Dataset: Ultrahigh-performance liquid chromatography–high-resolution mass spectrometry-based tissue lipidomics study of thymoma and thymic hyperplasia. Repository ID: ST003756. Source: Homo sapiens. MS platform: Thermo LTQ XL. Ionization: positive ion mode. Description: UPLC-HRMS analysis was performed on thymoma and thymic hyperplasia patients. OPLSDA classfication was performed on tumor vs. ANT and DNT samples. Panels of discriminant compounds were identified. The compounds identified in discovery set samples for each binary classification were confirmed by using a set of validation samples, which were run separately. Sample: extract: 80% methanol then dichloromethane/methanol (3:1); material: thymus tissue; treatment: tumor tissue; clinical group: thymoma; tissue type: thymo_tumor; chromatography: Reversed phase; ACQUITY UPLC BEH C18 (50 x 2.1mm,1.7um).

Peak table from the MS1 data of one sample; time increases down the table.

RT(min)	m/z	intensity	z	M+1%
0.88	198.674	2.5e4	-	-
0.88	342.372	2.0e4	-	-
0.88	965.937	1.7e4	-	-
0.88	757.446	1.7e4	-	-
0.88	542.322	1.7e4	-	-
0.88	1055.617	1.4e4	1	87
0.88	484.273	1.2e4	-	-
0.89	400.377	6.0e4	-	-
0.89	550.288	4.1e4	1	22
0.89	482.322	3.6e4	-	-
0.89	435.249	3.5e4	-	-
0.89	688.517	2.7e4	-	-
0.89	713.420	2.5e4	-	-
0.89	548.298	2.4e4	-	-
0.89	550.444	1.9e4	-	-
0.89	732.543	1.7e4	-	-
0.89	198.667	1.5e4	-	-
0.91	398.325	7.3e4	1	15
0.91	419.275	4.1e4	-	-
0.91	286.310	3.1e4	-	-
0.91	625.369	3.0e4	-	-
0.91	407.325	2.7e4	-	-
0.91	1055.604	2.1e4	1	59
0.91	581.342	2.1e4	-	-
0.91	440.382	1.3e4	-	-
0.91	397.294	9.8e3	-	-
0.91	566.262	9.3e3	-	-
0.91	565.368	7.3e3	-	-
0.92	997.621	6.1e4	1	68
0.92	600.465	3.8e4	1	28
0.92	644.491	2.9e4	-	-
0.92	480.156	2.6e4	-	-
0.92	1073.651	1.6e4	-	-
0.92	537.316	1.6e4	-	-
0.92	429.341	1.2e4	-	-
0.92	367.294	1.2e4	-	-
0.92	746.557	1.1e4	-	-
0.92	463.130	1.0e4	-	-
0.92	399.392	6.4e3	-	-
0.94	556.439	5.8e4	1	28
0.94	1023.635	4.8e4	1	47
0.94	1057.621	4.7e4	1	68
0.94	242.284	2.6e4	-	-
0.94	674.459	2.1e4	-	-
0.94	530.285	1.8e4	-	-
0.94	478.325	1.7e4	-	-
0.94	560.308	1.6e4	-	-
0.94	658.507	1.5e4	-	-
0.94	654.329	1.3e4	-	-
0.94	1039.670	8.2e3	-	-
0.94	910.538	7.6e3	-	-
0.94	336.325	7.5e3	-	-
0.94	397.377	5.8e3	-	-
0.95	452.372	7.7e4	1	24
0.95	552.303	6.6e4	1	28
0.95	512.414	6.1e4	1	23
0.95	534.293	5.0e4	-	-
0.95	428.335	2.2e4	-	-
0.95	614.480	1.9e4	-	-
0.95	124.086	1.6e4	-	-
0.95	1053.609	1.6e4	-	-
0.95	702.532	1.1e4	-	-
0.95	295.274	1.0e4	-	-
0.95	497.318	9.6e3	-	-
0.95	1049.659	8.9e3	-	-
0.95	493.293	7.5e3	-	-
0.95	147.076	6.4e3	-	-
0.97	468.388	7.1e4	1	19
0.97	278.247	5.1e4	-	-
0.97	1051.668	3.9e4	1	62
0.97	311.305	3.9e4	-	-
0.97	441.331	3.4e4	1	25
0.97	991.668	3.0e4	1	62
0.97	1017.683	2.7e4	1	49
0.97	570.455	2.3e4	1	29
0.97	352.319	2.0e4	-	-
0.97	1007.604	1.8e4	-	-
0.97	568.277	1.5e4	-	-
0.97	531.306	1.4e4	-	-
0.97	479.329	1.2e4	-	-
0.97	355.331	1.2e4	-	-
0.97	600.284	1.2e4	-	-
0.97	326.304	1.1e4	-	-
0.97	132.582	9.9e3	-	-
0.97	384.310	8.7e3	-	-
0.97	312.325	8.4e3	-	-
0.97	130.590	6.6e3	-	-
0.97	160.060	5.5e3	-	-
0.98	975.637	6.7e4	1	53
0.98	424.362	5.4e4	1	17
0.98	496.301	1.7e4	-	-
0.98	496.389	1.5e4	-	-
0.98	481.293	1.1e4	-	-
0.98	525.361	1.1e4	-	-
0.98	476.314	9.5e3	-	-
0.98	353.352	9.2e3	-	-
0.98	469.318	7.5e3	-	-
1.00	981.589	4.5e4	1	54
1.00	526.429	3.4e4	1	25
1.00	1001.653	3.1e4	1	59
